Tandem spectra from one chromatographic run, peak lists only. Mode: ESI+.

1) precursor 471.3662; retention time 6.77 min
58.9429 : 52
97.9116 : 59
471.3646 : 999

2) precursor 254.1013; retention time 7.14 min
72.0992 : 149
94.8966 : 153
172.0866 : 282
179.0712 : 150
195.0123 : 999
242.2487 : 156
254.1009 : 500

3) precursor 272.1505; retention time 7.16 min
87.9688 : 49
148.0889 : 59
230.1395 : 356
231.1247 : 157
272.1505 : 999

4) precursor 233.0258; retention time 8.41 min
70.9343 : 46
75.0775 : 43
83.0609 : 143
87.9418 : 52
87.9774 : 494
104.0086 : 999
105.0037 : 62
147.0143 : 272
150.0665 : 259
173.8251 : 49

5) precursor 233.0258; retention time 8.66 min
83.0612 : 113
87.9774 : 582
88.9208 : 51
104.0086 : 999
105.0041 : 127
147.0143 : 321
148.0875 : 64
150.0669 : 223

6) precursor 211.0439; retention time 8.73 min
139.9907 : 64
151.0115 : 133
152.0066 : 999
170.0293 : 319
194.0173 : 113

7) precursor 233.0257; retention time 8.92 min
77.1099 : 75
83.0609 : 86
87.9774 : 502
104.0086 : 999
105.0037 : 147
147.0137 : 301
150.0663 : 165
176.1590 : 50

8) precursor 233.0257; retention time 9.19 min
77.1018 : 55
83.0610 : 93
87.9775 : 421
104.0086 : 999
105.0042 : 136
147.0138 : 309
148.0870 : 61
150.0666 : 158

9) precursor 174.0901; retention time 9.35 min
77.0949 : 61
92.0375 : 138
111.0551 : 65
116.0120 : 50
133.0638 : 288
133.0726 : 54
174.0897 : 999

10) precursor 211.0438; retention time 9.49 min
52.0239 : 56
151.0115 : 224
152.0065 : 999
168.0765 : 80
170.0298 : 292

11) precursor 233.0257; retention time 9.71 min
65.9305 : 38
83.0608 : 122
87.9775 : 561
104.0086 : 999
105.0037 : 184
118.0693 : 41
147.0140 : 274
150.0661 : 151

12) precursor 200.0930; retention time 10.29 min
66.0347 : 256
77.0267 : 98
109.0403 : 106
118.0401 : 955
118.0528 : 397
132.0558 : 101
133.0640 : 233
136.0511 : 380
136.0624 : 120
158.0714 : 168
159.0669 : 653
159.0791 : 140
160.0740 : 999
200.0902 : 905

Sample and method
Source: Homo sapiens
Instrument: Q Exactive
Study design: Pilot study of an anti-inflammatory diet in patients with active rheumatoid arthritis. Plasma and fecal samples were collected from each patient at three time points (T1, T2, T3) during the diet. Food items and blanks were also run.
Method: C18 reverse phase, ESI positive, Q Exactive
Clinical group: rheumatoid arthritis
Time: visit T2
Extract: methanol-water (1:1)
Material: blood plasma
Treatment: anti-inflammatory diet
Study: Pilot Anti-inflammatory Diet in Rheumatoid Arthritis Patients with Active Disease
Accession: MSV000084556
